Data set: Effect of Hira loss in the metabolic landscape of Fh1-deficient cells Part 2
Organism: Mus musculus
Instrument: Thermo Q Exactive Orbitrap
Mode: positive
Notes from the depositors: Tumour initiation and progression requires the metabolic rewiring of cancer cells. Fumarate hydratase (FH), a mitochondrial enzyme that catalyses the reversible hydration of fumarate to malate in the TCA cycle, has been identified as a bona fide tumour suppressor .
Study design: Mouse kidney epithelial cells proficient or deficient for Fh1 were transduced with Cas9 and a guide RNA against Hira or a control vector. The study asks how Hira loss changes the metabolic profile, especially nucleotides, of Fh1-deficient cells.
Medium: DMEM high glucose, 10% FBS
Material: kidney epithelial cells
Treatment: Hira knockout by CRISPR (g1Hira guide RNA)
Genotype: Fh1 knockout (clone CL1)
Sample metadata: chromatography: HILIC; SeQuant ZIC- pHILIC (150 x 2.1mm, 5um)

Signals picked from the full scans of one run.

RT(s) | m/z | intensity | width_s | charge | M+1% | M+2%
3 | 136.062 | 2.9e5 | 69 | - | - | -
3 | 174.992 | 1.9e5 | 69 | - | - | -
4 | 407.206 | 1.1e6 | 75 | - | - | -
4 | 252.997 | 5.3e5 | 71 | - | - | -
8 | 146.165 | 6.7e5 | 10 | - | - | -
8 | 98.984 | 5.4e5 | 13 | - | - | -
8 | 404.187 | 2.7e5 | 69 | - | - | -
8 | 405.200 | 2.3e5 | 66 | - | - | -
8 | 408.210 | 1.8e5 | 68 | - | - | -
8 | 431.198 | 1.7e5 | 69 | - | - | -
9 | 193.143 | 4.0e5 | 76 | - | - | -
11 | 102.128 | 9.9e5 | 15 | - | - | -
11 | 157.170 | 3.6e5 | 68 | - | - | -
12 | 136.076 | 6.7e5 | 9 | - | - | -
12 | 128.953 | 3.7e5 | 66 | - | - | -
13 | 114.091 | 9.9e5 | 12 | - | - | -
13 | 146.165 | 6.2e5 | 23 | - | - | -
13 | 194.118 | 4.4e5 | 74 | - | - | -
18 | 102.128 | 1.1e6 | 31 | - | - | -
20 | 332.005 | 2.4e5 | 69 | - | - | -
20 | 425.214 | 1.9e5 | 66 | - | - | -
20 | 142.086 | 1.7e5 | 69 | - | - | -
20 | 288.150 | 1.5e5 | 68 | - | - | -
20 | 99.055 | 1.4e5 | 66 | - | - | -
21 | 98.984 | 5.7e5 | 10 | - | - | -
21 | 332.185 | 2.3e5 | 70 | - | - | -
26 | 158.154 | 1.9e5 | 69 | - | - | -
28 | 136.076 | 6.9e5 | 11 | - | - | -
30 | 344.034 | 2.0e5 | 68 | - | - | -
31 | 241.154 | 6.5e5 | 69 | - | - | -
31 | 195.123 | 1.9e5 | 69 | - | - | -
32 | 100.076 | 2.1e5 | 69 | - | - | -
32 | 158.081 | 1.7e5 | 68 | - | - | -
36 | 193.134 | 1.8e5 | 69 | - | - | -
36 | 346.031 | 1.7e5 | 70 | - | - | -
37 | 114.091 | 1.0e6 | 25 | - | - | -
37 | 136.076 | 7.1e5 | 9 | 1 | 11 | -
37 | 224.186 | 2.5e5 | 69 | - | - | -
37 | 90.091 | 2.5e5 | 68 | - | - | -
37 | 74.096 | 2.2e5 | 69 | - | - | -
37 | 256.165 | 1.7e5 | 69 | - | - | -
37 | 131.107 | 1.6e5 | 69 | - | - | -
37 | 97.040 | 1.6e5 | 69 | - | - | -
37 | 191.111 | 1.4e5 | 68 | - | - | -
39 | 257.149 | 3.6e5 | 73 | - | - | -
39 | 520.333 | 2.6e5 | 70 | - | - | -
39 | 205.144 | 2.3e5 | 69 | - | - | -
39 | 212.128 | 1.4e5 | 14 | - | - | -
41 | 212.033 | 1.6e5 | 66 | - | - | -
43 | 136.076 | 6.4e5 | 5 | - | - | -
43 | 149.117 | 1.7e5 | 68 | - | - | -
43 | 256.059 | 1.4e5 | 65 | - | - | -
45 | 82.053 | 1.8e5 | 69 | - | - | -
46 | 313.176 | 3.9e5 | 70 | - | - | -
46 | 95.060 | 2.1e5 | 69 | - | - | -
48 | 111.067 | 2.5e5 | 68 | - | - | -
48 | 183.078 | 1.5e5 | 68 | - | - | -
49 | 114.066 | 5.9e5 | 71 | - | - | -
49 | 235.080 | 3.2e5 | 66 | - | - | -
49 | 235.154 | 1.5e5 | 69 | - | - | -
50 | 172.116 | 5.5e5 | 74 | - | - | -
50 | 86.060 | 2.7e5 | 69 | - | - | -
50 | 146.980 | 2.1e5 | 64 | - | - | -
51 | 141.113 | 3.8e5 | 70 | - | - | -
51 | 461.139 | 1.9e5 | 60 | - | - | -
51 | 215.094 | 1.4e5 | 69 | - | - | -
53 | 136.076 | 6.6e5 | 11 | - | - | -
53 | 118.086 | 1.7e5 | 68 | - | - | -
54 | 123.055 | 1.9e5 | 69 | - | - | -
57 | 157.097 | 1.4e5 | 68 | - | - | -
58 | 445.165 | 1.3e6 | 64 | 1 | 18 | 8
58 | 102.128 | 9.7e5 | 6 | - | - | -
58 | 330.008 | 8.1e5 | 76 | - | - | -
58 | 315.158 | 4.7e5 | 68 | 1 | 14 | -
58 | 144.982 | 4.4e5 | 64 | - | - | -
58 | 240.142 | 3.9e5 | 70 | - | - | -
58 | 212.084 | 2.8e5 | 68 | - | - | -
59 | 276.196 | 4.8e5 | 70 | 1 | 19 | -
59 | 216.066 | 2.2e5 | 66 | - | - | -
59 | 656.252 | 2.1e5 | 45 | 1 | 25 | -
59 | 564.359 | 1.9e5 | 69 | - | - | -
59 | 339.621 | 1.6e5 | 52 | - | - | -
60 | 146.165 | 6.5e5 | 33 | - | - | -
60 | 423.183 | 4.3e5 | 66 | - | - | -
60 | 151.096 | 2.0e5 | 69 | - | - | -
60 | 236.073 | 1.9e5 | 65 | - | - | -
62 | 190.107 | 1.4e6 | 71 | - | - | -
62 | 102.128 | 1.1e6 | 8 | - | - | -
62 | 88.076 | 6.0e5 | 47 | - | - | -
62 | 214.099 | 3.0e5 | 70 | - | - | -
62 | 213.094 | 2.0e5 | 69 | - | - | -
62 | 111.055 | 1.4e5 | 68 | - | - | -
63 | 81.045 | 2.7e5 | 69 | - | - | -
63 | 138.066 | 1.5e5 | 68 | - | - | -
64 | 250.051 | 6.9e5 | 66 | 1 | 11 | -
65 | 432.280 | 3.8e5 | 71 | - | - | -
65 | 332.999 | 2.8e5 | 69 | - | - | -
65 | 382.200 | 2.0e5 | 66 | 1 | 27 | -
65 | 127.087 | 1.4e5 | 68 | - | - | -
67 | 400.244 | 7.1e5 | 74 | - | - | -
